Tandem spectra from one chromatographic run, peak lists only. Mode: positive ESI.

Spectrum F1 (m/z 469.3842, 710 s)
strong (>30%): 469.3843
medium (5-30%): 115.1313 120.0804 140.9841 148.0156 173.0113 176.9897 184.9795 189.0105 191.0027 198.9932 210.1079 215.0345 221.0455 245.0647 253.0670 287.1701 302.2136 303.1154 306.9411 308.1612 321.1144 355.2410 357.1908 359.1895 368.3372 377.2371 464.2511

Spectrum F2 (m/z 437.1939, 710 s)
strong (>30%): 437.1908
medium (5-30%): 125.0624 125.9866 145.1470 156.9790 167.1015 173.0123 176.0337 184.9822 189.0019 198.9988 203.0201 203.1421 222.0337 223.0983 252.9247 255.1329 273.1109 285.0345 300.1224 303.1189 307.0839 309.1370 317.2897 327.2224 349.1913 369.1714 435.2069

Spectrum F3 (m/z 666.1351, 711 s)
strong (>30%): 99.0784 117.0910 175.1323 186.1252 244.1653 331.2085 351.2280 371.2434 380.2477 380.7465 389.2491 409.2646 429.2780 438.2873 439.2887 447.2904 448.2941 467.3024 467.8125 496.3356 496.8313 505.3357 563.3749 621.4225 641.9372
medium (5-30%): 157.1027 197.1171 525.3489

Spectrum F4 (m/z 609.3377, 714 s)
strong (>30%): 609.3371
medium (5-30%): 147.0089 162.0500 179.0291 235.0590 235.1626 263.0836 274.1827 283.0846 289.1196 294.9519 303.1327 303.2019 305.2578 312.2993 315.2252 321.2432 327.2306 329.2040 339.1528 339.1931 361.3286 419.1888 453.1696 493.0806 544.1534 563.2926 607.6927

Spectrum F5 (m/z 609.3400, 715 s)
strong (>30%): 609.3379
medium (5-30%): 88.1177 102.0764 169.0470 201.1130 233.0764 301.2086 304.1613 313.0620 315.1856 319.1050 327.2287 349.2236 351.2920 374.2470 392.0502 409.0803 409.1486 415.2180 427.1541 428.1529 445.2577 568.4229 576.1642 590.2288 601.1151 606.3557
weak (<5%): 259.1042

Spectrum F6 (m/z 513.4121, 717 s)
strong (>30%): 256.2642 513.4135
medium (5-30%): 103.9871 128.9850 133.0346 135.1153 142.1476 145.9124 150.9928 171.0793 172.9746 173.1289 174.0114 181.1230 206.0791 217.0445 229.2381 257.2609 283.2626 310.1987 326.1994 326.8315 333.1432 343.2208 355.2559 383.1708 404.1582 510.3325

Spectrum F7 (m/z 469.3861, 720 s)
strong (>30%): 469.3868
medium (5-30%): 97.1057 104.9684 120.9728 121.0647 133.9762 140.9981 146.9919 160.9940 168.0612 172.9903 185.0119 195.0702 223.1011 239.0599 269.0356 281.1548 282.1622 300.1085 301.0941 302.2161 335.2177 339.1563 339.1844 347.1834 355.1396 376.2530 420.1496

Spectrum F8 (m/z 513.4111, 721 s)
strong (>30%): 513.4127
medium (5-30%): 139.1819 140.0685 156.9915 161.0798 177.0294 184.9844 212.1382 228.2303 243.0556 256.2642 257.2719 261.1315 276.2834 283.1348 283.2607 284.3033 285.2661 299.1987 311.1097 327.2321 333.0598 343.2226 344.2251 345.2066 362.2511 510.3281 511.7076

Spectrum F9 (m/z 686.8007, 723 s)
strong (>30%): 686.7989
medium (5-30%): 157.0861 175.1378 195.0036 380.2117 380.2425 389.2512 438.2922 438.7885 447.2960 466.2832 467.3108 467.8029 468.5264 489.2435 496.3208 505.3295 524.8348 525.3516 554.3719 563.3832 574.3937 583.9060 640.4330 667.4532 667.7998 679.4593 681.8423

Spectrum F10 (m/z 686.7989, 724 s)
strong (>30%): 686.8024
medium (5-30%): 233.1738 255.0597 331.1999 351.2206 380.3240 389.2503 438.2860 439.2882 447.2911 467.3082 467.8018 496.3271 496.8281 574.8813 612.4155 621.4200 679.4517 684.8818
weak (<5%): 256.1624 313.1925 409.1646 409.2682 429.2873 438.7842 505.3362 516.3389 516.8461

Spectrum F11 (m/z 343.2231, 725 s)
strong (>30%): 343.2236
medium (5-30%): 115.9667 118.9676 133.1011 142.9973 149.0596 155.0820 177.1298 192.1440 200.0460 201.1270 213.1236 217.1089 222.8696 233.9053 244.1289 244.1910 247.2007 252.0560 257.1847 259.1041 281.1581 296.1760 318.1256 341.1616 341.2081 341.2682 341.3636

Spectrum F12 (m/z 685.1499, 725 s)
strong (>30%): 117.0904 175.1318 322.7001 331.2109 343.2267 371.2363 380.2489 380.7564 389.2514 400.2650 408.2699 438.2873 447.2923 467.3093 467.8035 488.3177 496.3304 496.8343 503.3309 505.3342 525.8583 548.3809 563.3732 583.3897 621.4186 641.4466 680.4621 683.3676

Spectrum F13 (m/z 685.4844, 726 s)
strong (>30%): 117.0912 215.1491 244.1676 291.2134 313.1979 331.2128 351.2236 371.2437 380.2464 380.7442 389.2484 409.2672 409.7740 429.2797 437.7744 438.2909 447.2898 467.3023 467.8031 496.3337 496.8301 506.3373 525.3551 554.8738 583.9113 621.4208 663.0905 679.4606

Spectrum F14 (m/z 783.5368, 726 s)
strong (>30%): 783.5360
medium (5-30%): 99.0843 117.0844 186.1194 313.1942 368.2037 371.7405 373.2277 380.7491 389.2592 409.2631 409.7641 431.1896 434.8088 447.3003 449.2935 467.8066 468.3117 496.3372 496.8264 516.8509 525.3450 553.8594 583.3862 612.4207 641.4346 679.4449 781.5217

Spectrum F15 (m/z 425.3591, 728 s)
strong (>30%): 425.3602
medium (5-30%): 95.0522 100.9709 116.9693 119.9671 129.9983 144.9818 145.0153 158.0242 158.9927 167.0090 167.0330 171.0284 172.9903 175.0060 184.9875 184.9948 185.0103 186.0173 189.0073 191.0273 199.0238 201.0003 203.0216 257.1083 285.1519 357.2141 423.2704

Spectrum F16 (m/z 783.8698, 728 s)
strong (>30%): 783.8702
medium (5-30%): 87.0500 104.0540 117.0911 186.1270 255.1551 277.2126 313.1922 324.1205 337.7851 351.2156 387.2281 389.2492 409.2639 410.7787 437.1912 438.2901 438.3931 447.2880 467.8109 505.3441 508.9729 525.3417 582.9834 583.3942 621.4420 698.4635 757.4940

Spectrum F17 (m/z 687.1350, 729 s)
strong (>30%): 687.1345
medium (5-30%): 117.0924 438.2901 679.4619 685.4337
weak (<5%): 186.1231 244.1632 255.1537 322.2069 342.2176 351.2215 371.2396 380.2457 380.7409 389.2487 409.2667 429.2792 438.7925 447.2906 448.2978 467.3141 496.8335 505.3389 525.3499 525.8572 564.3778 621.4133 622.4174

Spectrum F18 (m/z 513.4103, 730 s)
strong (>30%): 256.2633 513.4111
medium (5-30%): 90.9768 111.9732 157.0288 189.8722 192.0450 210.0502 242.1021 275.2700 275.3129 277.1563 283.2619 284.2707 299.1212 302.0159 311.1272 328.2246 343.2181 345.1984 378.2779 399.4209 419.8403 456.3530 465.1423 481.3050 511.1919 511.4019

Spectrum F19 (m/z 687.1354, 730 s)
strong (>30%): 687.1359
medium (5-30%): 389.2496 429.2824 447.2939 467.3071 563.3745 685.4382
weak (<5%): 99.0824 175.1390 186.1237 322.7051 331.2095 342.2214 342.7204 351.2240 380.2437 380.7435 409.2704 409.7749 438.2890 438.7891 505.3378 506.3363 525.3511 545.3691 554.3643 622.4188 679.4543

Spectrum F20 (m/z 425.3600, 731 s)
strong (>30%): 425.3592
medium (5-30%): 98.9657 109.1019 116.9707 127.0151 130.9996 132.9980 147.9866 154.0269 154.9710 169.1350 170.9910 172.0245 173.0078 174.9947 176.9841 177.0321 184.9868 185.0073 189.0058 191.0024 193.0324 195.0454 203.0232 214.0389 345.2014 359.2310 362.2096

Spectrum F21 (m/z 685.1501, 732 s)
strong (>30%): 117.0910 175.1325 186.1259 215.1509 273.1880 302.2036 351.2251 380.2459 380.7454 387.2343 389.2511 400.2560 409.2677 438.2865 438.7957 447.2934 467.3073 467.8108 496.3222 496.8220 505.3319 525.8537 554.3715 563.3793 564.3759 679.4553 680.4556 681.4529

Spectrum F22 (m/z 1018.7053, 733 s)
strong (>30%): 1018.7079
medium (5-30%): 117.0945 157.1012 175.1345 206.1364 215.1541 216.1612 233.1685 331.2053 342.8308 371.2501 470.1761 505.3442 506.3442 507.3422 563.3743 621.4101 621.4382 680.4596 688.7844 737.5049 796.5446 843.8560 909.5984 911.6290 939.5640 969.6849 999.4812

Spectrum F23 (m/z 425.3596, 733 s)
strong (>30%): 174.9920 425.3598
medium (5-30%): 76.9340 98.9696 105.9483 119.0523 142.9974 154.0061 154.9931 166.0292 168.0047 169.0324 172.9905 180.9814 182.0633 184.9309 185.0077 185.9920 186.9845 187.1514 189.0142 191.0070 195.1093 199.0277 200.9957 226.0503 227.1035 239.1053

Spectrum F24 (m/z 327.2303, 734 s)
strong (>30%): 327.2296
medium (5-30%): 77.0387 115.9629 137.9700 171.9959 174.8649 186.9612 194.8707 199.8973 202.8720 217.8845 220.8735 230.8864 232.8611 234.9039 236.8944 238.8815 243.8838 245.8746 251.9137 258.8851 261.0824 261.8961 325.2155
weak (<5%): 186.2253 203.8909 228.8933 231.8612

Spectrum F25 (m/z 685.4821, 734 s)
strong (>30%): 117.0907 175.1324 186.1210 313.1956 331.2085 342.2182 351.2182 389.2500 409.2682 438.2878 447.2925 467.3130 496.3326 496.8201 505.3337 563.3784 621.4144 679.4588
medium (5-30%): 87.0432 157.1005 215.1429 233.1714 400.2651 409.7702 468.3160 503.3237 525.3456 622.4245

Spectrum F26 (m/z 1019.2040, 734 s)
strong (>30%): 1019.2081
medium (5-30%): 99.0923 115.0772 157.1012 157.1222 175.1317 186.1171 206.1393 215.1396 233.1815 244.1572 293.7075 351.0055 447.2969 559.1869 621.4129 643.1581 795.5421 912.6888
weak (<5%): 118.0957 313.2171 488.3256 505.3271 679.4736 802.8785 853.5797 969.6901 969.7929

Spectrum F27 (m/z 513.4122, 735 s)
strong (>30%): 513.4131
medium (5-30%): 104.9706 197.0438 212.2398 228.2307 256.2636 261.1244 262.0211 283.2601 290.1009 299.2005 301.2084 304.2518 323.1268 328.2338 329.2549 332.2988 341.3016 343.2210 344.2295 362.1985 374.2321 385.0958 394.2144 427.0806 467.2672 473.3236 511.5192

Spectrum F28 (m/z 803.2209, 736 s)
strong (>30%): 525.3506 554.3708 803.2159
medium (5-30%): 175.1356 186.1303 215.1395 351.2562 373.2443 380.2424 380.7470 400.2518 425.3855 467.3033 506.3397 525.8237 525.8602 554.7161 641.4275 648.4567 686.8043 687.1498 687.7850 688.1390 719.5177 737.4903 783.5316 795.5336 800.4794

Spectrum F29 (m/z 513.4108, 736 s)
strong (>30%): 513.4140
medium (5-30%): 148.0471 177.0453 179.0797 189.0023 211.0338 218.9288 221.1934 224.1744 228.2292 256.2627 269.1180 275.2767 283.2626 286.1868 301.2048 311.1168 328.2280 343.2196 344.2228 377.2063 382.2728 397.0767 444.8093 447.2777 467.1552 471.1307 510.4250

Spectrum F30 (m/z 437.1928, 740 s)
strong (>30%): 437.1934
medium (5-30%): 116.9685 116.9878 130.9997 161.0142 170.0279 175.9570 189.0103 189.1634 191.0215 199.0071 208.0584 213.0424 231.1773 242.2972 267.1778 276.2370 301.2154 303.1740 308.9920 311.1375 325.2111 327.2197 371.1807 373.2247 390.2457 421.1321 435.3212

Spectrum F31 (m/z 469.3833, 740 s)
strong (>30%): 469.3844
medium (5-30%): 132.9956 139.0014 141.0737 153.0269 158.9701 170.9972 175.0040 176.9872 181.0052 185.0064 197.0602 205.0787 215.0140 227.0643 243.0523 243.0771 274.9665 293.9967 298.1111 311.1586 315.1157 341.1701 343.2244 344.2305 421.2668 429.1693 466.5317

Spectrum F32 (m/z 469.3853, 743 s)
strong (>30%): 469.3849
medium (5-30%): 116.9987 155.0178 158.9653 174.9910 179.0425 182.9683 185.0129 185.8863 191.0022 195.0631 213.0281 263.8388 266.9669 281.0951 281.1584 301.1565 314.9926 332.1646 343.1843 349.9188 397.0847 401.1801 401.2347 403.2519 423.1992 427.2776 467.5309

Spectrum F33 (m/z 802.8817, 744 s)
strong (>30%): 802.8831
medium (5-30%): 186.1237 313.1689 421.2305 429.1656 439.2845 467.3065 468.3168 495.3345 496.8309 516.8127 525.3506 526.8544 563.3697 574.3864 583.9076 611.9292 612.4058 621.4263 676.4244 699.9567 748.6306 763.2991 767.7538 783.8705 795.5368 799.4787 800.4854

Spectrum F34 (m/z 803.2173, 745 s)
strong (>30%): 803.2216
medium (5-30%): 157.1211 175.1409 233.1725 341.0701 343.2210 389.2592 409.2677 438.2877 438.7973 496.3358 507.3644 525.3543 525.8528 563.3830 583.3853 583.8871 612.9117 619.4210 621.4189 641.4224 643.4199 706.0015 783.5142 783.8647 796.5472 799.4808 800.4846

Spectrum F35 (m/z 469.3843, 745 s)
strong (>30%): 469.3865
medium (5-30%): 90.9806 111.0813 120.9685 140.0664 171.0768 180.9893 181.0482 185.0080 203.0528 207.0992 217.1120 241.0733 258.0208 276.1711 285.1252 303.2297 316.1825 321.9307 323.1052 337.1608 340.1909 352.1937 357.1637 362.0319 376.2533 425.1231 466.5297

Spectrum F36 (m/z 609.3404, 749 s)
strong (>30%): 609.3401
medium (5-30%): 90.9768 123.0412 132.9797 140.1146 177.0718 181.0509 221.0161 270.1462 282.2794 293.0946 303.2341 315.1972 321.2464 327.2279 327.2848 330.2401 335.1674 343.2211 373.2265 402.1510 406.3233 427.1572 438.2894 438.7889 457.1434 606.2925 607.3190

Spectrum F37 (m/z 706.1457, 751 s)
strong (>30%): 687.1431 706.1484
medium (5-30%): 117.0912 177.1196 204.0555 218.0767 221.1520 311.0748 327.2223 331.1991 342.7328 343.2270 373.2380 374.2357 380.2585 380.7354 389.2525 409.2645 438.2842 438.8180 467.3025 496.3263 581.8756 642.0845 687.4761 687.7935 700.8987 703.4614

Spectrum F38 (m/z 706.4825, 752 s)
strong (>30%): 706.4807
medium (5-30%): 97.0687 99.0823 175.0908 206.1391 215.1452 291.2320 322.2016 328.2345 337.2592 342.7459 345.1642 380.2442 389.2496 409.2636 409.7640 447.2973 467.3086 563.3758 583.3923 583.9003 640.2972 670.6925 679.4360 681.8059 686.7843 686.8402 689.4726

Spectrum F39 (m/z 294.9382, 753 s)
strong (>30%): 115.9644 117.9605 119.9553
medium (5-30%): 95.0860 115.9860 116.9684 118.9612 126.9726 133.9731 135.9676 146.0969 158.9827 159.0805 187.1132 187.9952 191.1590 195.0814 200.1164 207.0992 213.9428 226.0412 229.7441 229.9576 231.9639 239.1451 253.1460 254.2129 293.1879

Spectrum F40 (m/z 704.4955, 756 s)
strong (>30%): 89.0588 99.0761 117.0929 157.1061 175.1321 186.1248 233.1780 291.0969 342.2193 351.2313 373.2300 380.2499 381.2479 438.2879 447.2905 467.3076 487.3209 496.8240 505.3420 525.3544 525.8529 545.3672 563.3752 583.3986 603.4031 612.4084 621.4130 680.4637

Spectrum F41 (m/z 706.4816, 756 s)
strong (>30%): 706.4826
medium (5-30%): 175.1361 215.1415 438.2829 447.2942 496.3251 496.8308 505.3355 583.3863 621.4188
weak (<5%): 117.0932 118.0978 186.1242 187.1241 283.8947 307.6868 380.2449 380.7475 409.2728 409.7594 467.3106 473.1590 525.8580 583.5933 621.4787 654.7280 686.7985 687.4713

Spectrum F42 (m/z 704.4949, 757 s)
strong (>30%): 117.0922 157.1203 158.9755 216.1495 233.1762 273.1667 328.2302 351.2285 380.2419 389.2456 409.2650 438.2881 438.7899 447.2956 467.3137 467.8058 495.3131 496.3264 503.3161 504.3199 505.3388 525.3478 554.3693 583.3978 621.4197 661.4458 679.4678 701.5179

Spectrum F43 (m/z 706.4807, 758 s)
strong (>30%): 706.4819
medium (5-30%): 409.2641 409.7655 438.2860
weak (<5%): 117.0921 176.1374 273.1938 380.1459 380.2486 389.2484 447.2927 467.3080 467.8133 487.8234 496.3221 496.8376 503.3106 506.3360 525.3453 554.3792 563.3798 564.3888 612.9133 621.4279 680.4675 697.1404 699.1847 701.2578

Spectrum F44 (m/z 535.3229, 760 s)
strong (>30%): 535.3218
medium (5-30%): 139.0342 184.9767 197.1914 211.9702 229.0064 244.0854 254.9994 260.9503 266.0026 267.0830 273.8009 276.1577 281.8217 305.1292 318.7854 323.1835 331.1615 343.2330 367.1553 386.1452 387.0168 392.0973 395.2327 397.9958 465.3521 475.1799 533.2653

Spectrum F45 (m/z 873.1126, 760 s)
strong (>30%): 873.1146
medium (5-30%): 115.1191 174.1530 214.1492 243.1701 301.2148 311.2077 330.2433 336.2159 385.1615 427.3123 460.1483 461.5180 467.3051 487.3283 491.9995 496.1084 499.1725 574.8812 588.0960 611.3926 706.5079 707.1473 790.9532 803.2546 803.5476 806.1529 843.1853

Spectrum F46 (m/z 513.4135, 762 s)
strong (>30%): 513.4110
medium (5-30%): 84.0897 116.1423 126.9680 139.0882 146.9197 153.1327 160.0497 171.0455 173.0819 216.0588 241.0424 255.0605 256.2615 257.2671 283.2672 284.3033 301.1563 311.2885 328.2257 343.2217 363.1748 375.1821 399.8056 427.2815 475.3102 485.3210
weak (<5%): 449.2008

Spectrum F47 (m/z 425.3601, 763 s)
strong (>30%): 425.3588
medium (5-30%): 94.9457 98.0602 124.9736 131.0021 140.9866 148.9895 152.9938 154.0641 155.0500 157.0107 158.0069 170.9958 176.9842 181.1045 187.0092 189.0033 193.0326 199.0327 201.0293 251.0570 252.0374 266.1557 341.2686 387.1308 395.2254 407.1854 423.2719

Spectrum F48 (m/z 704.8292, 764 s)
strong (>30%): 99.0812 117.0948 157.1034 186.1249 244.1682 302.7075 313.1973 331.2115 373.2289 380.2443 380.7475 389.2533 409.2696 409.7675 438.2852 438.7948 439.2900 447.2957 448.2974 467.3067 496.8335 505.3342 525.3480 563.3760 583.3977 621.4185 679.4567 680.4556

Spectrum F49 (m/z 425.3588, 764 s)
strong (>30%): 425.3595
medium (5-30%): 116.9687 126.9744 132.9958 135.1201 145.0240 147.0139 171.0086 173.0115 174.0103 174.9876 179.0160 184.9843 185.0138 187.0011 187.0229 189.0119 195.0677 197.0438 205.0848 215.0202 225.0981 281.1221 343.1915 349.9860 363.1979 377.2413 385.1856

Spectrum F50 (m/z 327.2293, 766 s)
strong (>30%): 327.2300
medium (5-30%): 116.9703 210.8860 215.8884 217.8817 220.8662 230.8674 233.9009 325.2107
weak (<5%): 53.9343 84.0533 133.1150 137.9700 139.0062 157.9969 196.8652 204.8673 206.8877 211.8866 237.9020 238.8830 240.8774 246.8824 283.1718 287.0854 312.3558 324.1137 325.1810

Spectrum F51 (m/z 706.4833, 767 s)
strong (>30%): 706.4825
medium (5-30%): 389.2511 409.2655
weak (<5%): 115.0749 157.1059 186.1248 244.1657 342.2221 342.7262 380.7501 438.2875 438.7910 447.2942 448.2937 467.3053 496.3262 496.8284 505.3314 525.3461 525.8461 554.3706 554.8685 563.3716 583.3840 621.4155 641.4307 679.4636 680.4729

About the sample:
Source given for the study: environmental samples
Acquired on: maXis
Preparation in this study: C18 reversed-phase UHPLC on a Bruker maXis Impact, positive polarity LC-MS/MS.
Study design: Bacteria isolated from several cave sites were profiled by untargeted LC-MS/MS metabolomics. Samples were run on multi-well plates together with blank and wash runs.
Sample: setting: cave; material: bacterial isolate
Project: Cave Bacteria Metabolic Profiling
